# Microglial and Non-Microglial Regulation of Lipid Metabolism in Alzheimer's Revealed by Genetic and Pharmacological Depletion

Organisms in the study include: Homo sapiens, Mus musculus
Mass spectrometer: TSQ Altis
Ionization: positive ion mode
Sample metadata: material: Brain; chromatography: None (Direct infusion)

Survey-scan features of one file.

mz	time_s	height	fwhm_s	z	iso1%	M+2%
705.6	367	2.5e5	26	-	-	-
959.0	367	2.5e5	13	-	-	-
673.2	367	2.4e5	25	-	-	-
998.5	367	2.4e5	24	-	-	-
650.1	368	3.0e5	7	-	-	-
640.9	368	2.9e5	41	-	-	-
917.2	368	2.8e5	15	1	69	-
914.8	368	2.8e5	20	-	-	-
920.5	368	2.7e5	73	-	-	-
951.6	368	2.5e5	6	-	-	-
991.5	368	2.3e5	29	-	-	-
893.0	368	2.2e5	9	-	-	-
602.4	368	2.7e5	42	-	-	-
912.3	368	2.7e5	12	-	-	-
647.5	368	2.4e5	10	-	-	-
853.9	368	2.3e5	7	-	-	-
657.1	368	2.2e5	11	-	-	-
940.0	368	2.1e5	14	-	-	-
965.3	368	2.0e5	16	-	-	-
685.4	369	3.0e5	14	-	-	-
936.9	369	2.7e5	12	-	-	-
648.6	369	2.6e5	13	-	-	-
604.5	369	2.5e5	8	-	-	-
972.6	369	2.1e5	12	-	-	-
867.0	370	2.9e5	23	-	-	-
621.2	370	2.9e5	29	-	-	-
979.5	370	2.6e5	30	-	-	-
852.1	370	2.6e5	6	-	-	-
646.2	370	2.5e5	26	-	-	-
721.7	370	2.4e5	6	-	-	-
968.4	371	2.8e5	19	1	79	-
873.1	371	2.8e5	12	-	-	-
870.9	371	2.5e5	22	-	-	-
864.2	371	2.5e5	6	-	-	-
720.5	371	2.4e5	27	-	-	-
924.9	371	2.4e5	18	1	78	-
889.0	371	2.2e5	29	-	-	-
984.0	371	2.1e5	29	1	92	-
844.9	372	2.9e5	10	-	-	-
634.9	372	2.7e5	29	-	-	-
704.7	372	2.5e5	18	-	-	-
910.9	372	2.4e5	14	-	-	-
975.1	372	2.3e5	16	-	-	-
856.9	372	2.2e5	7	-	-	-
684.9	372	2.1e5	9	-	-	-
917.6	372	2.1e5	7	-	-	-
659.8	372	2.0e5	4	-	-	-
963.6	372	2.0e5	22	-	-	-
658.1	372	2.0e5	6	-	-	-
896.7	372	2.9e5	8	-	-	-
648.0	372	2.8e5	18	-	-	-
671.1	372	2.7e5	47	-	-	-
614.6	372	2.6e5	25	-	-	-
956.9	372	2.2e5	8	-	-	-
638.3	373	2.8e5	24	-	-	-
665.3	373	2.5e5	4	-	-	-
672.3	373	2.4e5	51	-	-	-
913.0	373	2.3e5	26	-	-	-
970.9	373	2.2e5	21	-	-	-
990.9	373	2.1e5	26	-	-	-
868.8	374	2.8e5	14	-	-	-
643.1	374	2.8e5	22	-	-	-
883.7	374	2.6e5	10	-	-	-
875.1	374	2.5e5	19	-	-	-
757.8	374	2.3e5	9	-	-	-
997.7	374	2.1e5	18	-	-	-
949.8	374	2.0e5	13	-	-	-
928.1	374	1.7e5	13	-	-	-
647.2	375	2.7e5	9	-	-	-
956.3	375	2.5e5	25	-	-	-
894.4	375	2.5e5	12	-	-	-
949.6	375	2.4e5	14	-	-	-
604.2	375	2.3e5	10	-	-	-
958.1	375	2.2e5	27	-	-	-
645.3	376	2.8e5	23	-	-	-
662.6	376	2.7e5	25	-	-	-
648.9	376	2.7e5	24	-	-	-
851.1	376	2.6e5	6	-	-	-
713.3	376	2.5e5	9	-	-	-
929.0	376	2.5e5	8	-	-	-
635.3	376	2.4e5	10	-	-	-
988.2	376	2.1e5	16	-	-	-
702.1	376	1.9e5	5	-	-	-
611.6	376	1.9e5	6	-	-	-
718.8	376	2.8e5	38	-	-	-
964.1	376	2.2e5	11	-	-	-
677.8	376	2.1e5	23	-	-	-
985.0	377	2.6e5	17	-	-	-
949.0	377	2.5e5	6	-	-	-
688.0	377	2.3e5	10	-	-	-
959.8	377	2.3e5	26	-	-	-
622.5	377	2.3e5	10	-	-	-
772.8	378	2.9e5	6	-	-	-
687.1	378	2.8e5	32	-	-	-
989.8	378	2.7e5	23	-	-	-
894.0	378	2.6e5	7	-	-	-
667.9	378	2.4e5	18	-	-	-
685.9	378	2.3e5	9	-	-	-
975.6	378	2.0e5	9	-	-	-
708.1	379	2.9e5	6	-	-	-
658.7	379	2.3e5	14	-	-	-
988.6	379	2.2e5	14	-	-	-
869.2	380	2.7e5	9	-	-	-
714.0	380	2.2e5	6	-	-	-
620.9	380	2.9e5	6	-	-	-
873.4	380	2.7e5	32	-	-	-
908.2	380	2.5e5	7	-	-	-
941.6	381	2.3e5	13	-	-	-
885.9	381	2.3e5	21	-	-	-
934.5	382	2.7e5	69	-	-	-
666.1	382	2.6e5	20	-	-	-
920.2	382	2.5e5	11	-	-	-
638.0	382	2.5e5	9	-	-	-
870.1	382	2.5e5	6	-	-	-
894.8	382	2.2e5	13	-	-	-
963.1	382	2.1e5	10	-	-	-
911.9	382	2.0e5	4	-	-	-
970.5	382	1.9e5	35	-	-	-
910.0	383	2.7e5	10	-	-	-
630.1	383	2.5e5	13	-	-	-
617.8	383	2.5e5	36	-	-	-
960.8	383	2.5e5	15	-	-	-
954.2	383	2.4e5	17	-	-	-
867.8	383	1.9e5	7	-	-	-
997.0	383	1.4e5	6	-	-	-
726.8	384	3.0e5	17	-	-	-
909.0	384	2.8e5	4	-	-	-
915.2	384	2.8e5	7	-	-	-
703.7	384	2.7e5	46	-	-	-
661.6	384	2.6e5	27	-	-	-
862.7	384	2.6e5	6	-	-	-
642.9	384	2.5e5	20	-	-	-
763.8	384	2.3e5	6	-	-	-
716.9	384	2.3e5	10	-	-	-
654.2	384	2.3e5	18	-	-	-
665.3	384	2.2e5	11	-	-	-
678.0	384	2.0e5	7	-	-	-
887.0	384	1.8e5	7	-	-	-
965.0	384	1.8e5	6	-	-	-
715.6	384	2.9e5	24	-	-	-
721.6	384	2.9e5	10	-	-	-
923.4	384	2.8e5	80	-	-	-
690.9	384	2.8e5	6	-	-	-
990.5	384	2.3e5	30	-	-	-
828.9	384	2.3e5	11	-	-	-
672.1	384	2.0e5	8	-	-	-
970.0	384	2.0e5	10	-	-	-
698.0	384	2.0e5	8	-	-	-
623.3	385	2.7e5	20	-	-	-
685.6	385	2.5e5	15	-	-	-
973.9	385	2.5e5	24	-	-	-
962.9	385	2.4e5	6	-	-	-
716.2	385	2.4e5	11	-	-	-
703.4	385	2.3e5	14	-	-	-
858.1	385	2.2e5	6	-	-	-
885.1	385	2.1e5	22	-	-	-
869.6	386	2.8e5	53	-	-	-
610.1	386	2.7e5	29	-	-	-
673.3	386	2.7e5	42	-	-	-
912.0	386	2.5e5	30	-	-	-
929.1	386	2.0e5	11	-	-	-
648.5	387	3.0e5	10	-	-	-
902.4	387	2.8e5	10	-	-	-
673.9	387	2.8e5	35	-	-	-
705.0	387	2.7e5	3	-	-	-
631.7	387	2.6e5	19	-	-	-
981.1	387	2.0e5	27	1	92	-
874.1	388	2.8e5	5	-	-	-
718.1	388	2.7e5	51	-	-	-
901.4	388	2.5e5	12	-	-	-
885.5	388	2.5e5	4	-	-	-
926.9	388	2.4e5	17	-	-	-
618.2	388	2.4e5	44	-	-	-
612.5	388	2.3e5	59	-	-	-
650.5	388	2.3e5	6	-	-	-
977.0	388	2.3e5	24	-	-	-
920.8	388	2.1e5	21	-	-	-
997.9	388	1.9e5	12	-	-	-
979.0	388	1.7e5	18	-	-	-
686.7	388	2.8e5	20	-	-	-
896.1	388	2.6e5	8	-	-	-
955.3	388	2.4e5	13	-	-	-
967.3	388	1.8e5	7	-	-	-
903.1	389	2.7e5	6	-	-	-
684.9	389	2.5e5	8	-	-	-
633.9	389	2.4e5	21	-	-	-
873.7	389	2.3e5	10	-	-	-
905.5	390	3.0e5	7	1	76	-
974.5	390	2.9e5	33	-	-	-
705.5	390	2.8e5	24	-	-	-
837.8	390	2.7e5	14	-	-	-
954.7	390	2.6e5	27	-	-	-
883.4	390	2.6e5	26	-	-	-
623.8	390	2.6e5	26	-	-	-
999.4	390	2.4e5	26	-	-	-
989.9	390	2.3e5	18	-	-	-
671.6	390	2.3e5	26	-	-	-
995.3	390	2.0e5	15	-	-	-
918.1	391	2.1e5	26	-	-	-
716.9	391	2.0e5	6	-	-	-
998.9	391	1.5e5	10	-	-	-
999.6	391	1.1e5	10	-	-	-
942.3	392	2.3e5	26	-	-	-
627.9	392	2.2e5	30	-	-	-
893.3	392	1.9e5	8	-	-	-
619.9	392	2.9e5	13	-	-	-
835.8	392	2.8e5	10	-	-	-
690.5	392	2.8e5	20	-	-	-
647.4	392	2.7e5	25	-	-	-
746.9	392	2.7e5	6	-	-	-
661.0	392	2.6e5	6	-	-	-
958.5	392	2.6e5	42	-	-	-
654.3	392	2.5e5	6	-	-	-
643.6	392	2.4e5	5	-	-	-
671.8	392	2.1e5	25	-	-	-
906.0	392	2.1e5	14	-	-	-
989.4	392	2.0e5	3	-	-	-
668.5	393	2.9e5	75	-	-	-
940.7	393	2.8e5	12	-	-	-
868.9	393	2.7e5	4	-	-	-
879.2	393	2.5e5	14	-	-	-
847.2	393	2.4e5	7	-	-	-
720.1	393	2.1e5	19	-	-	-
984.8	393	2.1e5	19	-	-	-
743.3	394	2.5e5	5	-	-	-
689.2	394	2.3e5	9	-	-	-
978.0	394	2.0e5	26	-	-	-
686.3	395	2.4e5	9	-	-	-
975.2	395	2.3e5	24	-	-	-
705.0	395	2.0e5	6	-	-	-
635.3	396	3.0e5	14	-	-	-
894.5	396	3.0e5	15	-	-	-
600.8	396	2.9e5	6	-	-	-
657.9	396	2.7e5	10	-	-	-
603.8	396	2.6e5	21	-	-	-
940.0	396	2.0e5	5	-	-	-
949.3	396	1.9e5	10	-	-	-
684.6	396	2.7e5	8	-	-	-
912.5	396	2.7e5	20	-	-	-
663.7	396	2.6e5	10	-	-	-
989.6	396	2.4e5	12	-	-	-
996.2	396	2.3e5	12	-	-	-
675.9	396	2.2e5	40	-	-	-
956.6	396	2.2e5	33	-	-	-
968.1	396	2.0e5	16	-	-	-
608.4	397	2.9e5	12	-	-	-
644.6	397	2.8e5	14	-	-	-
646.6	397	2.6e5	18	-	-	-
744.2	397	2.5e5	10	-	-	-
643.9	397	2.5e5	8	-	-	-
826.0	398	2.5e5	6	-	-	-
703.0	398	2.3e5	22	-	-	-
963.6	399	2.7e5	30	-	-	-
955.8	399	2.5e5	10	-	-	-
665.1	399	2.5e5	9	-	-	-
628.9	399	2.4e5	6	-	-	-
987.0	399	2.3e5	9	1	89	-
875.0	399	2.3e5	17	-	-	-
928.1	399	2.2e5	20	-	-	-
991.3	399	2.1e5	18	1	60	-
687.5	400	2.8e5	15	-	-	-
894.4	400	2.6e5	10	-	-	-
658.5	400	2.4e5	14	-	-	-
892.2	400	2.3e5	8	-	-	-
859.9	401	3.0e5	15	-	-	-
836.0	401	2.5e5	5	-	-	-
649.8	401	2.3e5	6	-	-	-
856.3	402	2.9e5	6	-	-	-
625.7	402	2.8e5	5	-	-	-
927.3	402	2.5e5	8	-	-	-
881.1	402	2.4e5	18	-	-	-
604.4	402	2.4e5	12	-	-	-
654.6	402	2.4e5	29	-	-	-
936.3	402	2.2e5	9	-	-	-
907.0	402	2.2e5	9	-	-	-
986.7	402	2.1e5	33	-	-	-
884.8	402	2.1e5	17	-	-	-
923.3	402	2.0e5	7	-	-	-
909.0	402	1.4e5	8	-	-	-
943.5	403	2.8e5	10	-	-	-
630.8	403	2.6e5	7	-	-	-
662.4	403	2.6e5	6	-	-	-
646.9	403	2.5e5	14	-	-	-
663.3	403	2.4e5	4	-	-	-
990.5	403	2.3e5	18	-	-	-
980.2	403	2.1e5	4	-	-	-
674.7	403	1.9e5	6	-	-	-
939.6	404	2.6e5	13	-	-	-
919.5	404	2.4e5	6	-	-	-
998.1	404	2.4e5	5	-	-	-
656.8	404	2.3e5	29	-	-	-
875.9	404	2.1e5	11	-	-	-
887.9	404	1.7e5	6	-	-	-
895.9	404	1.7e5	6	-	-	-
686.8	404	2.9e5	11	-	-	-
672.9	404	2.7e5	5	-	-	-
941.1	404	2.4e5	14	-	-	-
719.2	404	2.3e5	6	-	-	-
619.0	405	3.0e5	54	-	-	-
776.9	405	2.9e5	6	-	-	-
621.5	405	2.8e5	26	-	-	-
640.6	405	2.7e5	21	-	-	-
923.7	405	2.6e5	22	-	-	-
917.0	405	2.1e5	15	-	-	-
910.2	406	2.8e5	6	-	-	-
957.9	406	2.6e5	18	-	-	-
973.1	406	2.1e5	18	-	-	-
915.0	407	2.9e5	10	-	-	-
827.3	407	2.6e5	6	-	-	-
862.0	407	2.4e5	12	-	-	-
895.1	407	2.2e5	10	-	-	-
893.2	407	2.2e5	6	-	-	-
616.1	407	2.1e5	23	-	-	-
966.6	408	2.8e5	41	-	-	-
871.7	408	2.7e5	13	-	-	-
829.2	408	2.6e5	13	-	-	-
687.2	408	2.6e5	3	-	-	-
647.9	408	2.6e5	12	-	-	-
997.5	408	2.5e5	42	-	-	-
677.3	408	2.5e5	14	-	-	-
983.9	408	2.4e5	7	-	-	-
996.3	408	2.2e5	6	-	-	-
927.2	408	2.1e5	9	-	-	-
663.7	408	2.8e5	14	-	-	-
717.0	408	2.7e5	18	-	-	-
937.6	408	2.6e5	8	-	-	-
885.7	408	2.5e5	7	-	-	-
822.0	408	2.2e5	6	-	-	-
970.4	408	2.1e5	15	-	-	-
940.0	409	2.7e5	6	-	-	-
873.4	409	2.7e5	5	-	-	-
857.2	409	2.7e5	9	-	-	-
624.5	409	2.4e5	26	-	-	-
932.3	409	2.3e5	22	-	-	-
925.1	409	1.9e5	6	-	-	-
678.2	409	1.9e5	10	-	-	-
882.0	410	2.7e5	9	1	81	-
960.8	410	2.3e5	26	-	-	-
950.7	410	2.0e5	7	-	-	-
917.7	411	2.4e5	10	-	-	-
909.0	411	2.3e5	5	-	-	-
614.4	412	2.9e5	34	-	-	-
880.1	412	2.4e5	7	-	-	-
973.5	412	2.4e5	18	-	-	-
942.1	412	1.8e5	5	-	-	-
984.9	412	1.4e5	8	-	-	-
921.0	412	3.0e5	15	-	-	-
654.0	412	2.0e5	10	-	-	-
902.0	412	2.0e5	7	-	-	-
890.7	413	2.8e5	10	-	-	-
627.5	413	2.5e5	7	-	-	-
998.8	413	2.2e5	6	-	-	-
960.0	413	2.2e5	7	-	-	-
869.0	414	2.7e5	9	-	-	-
823.0	415	2.6e5	5	-	-	-
957.8	416	2.3e5	6	-	-	-
886.4	417	2.4e5	8	-	-	-
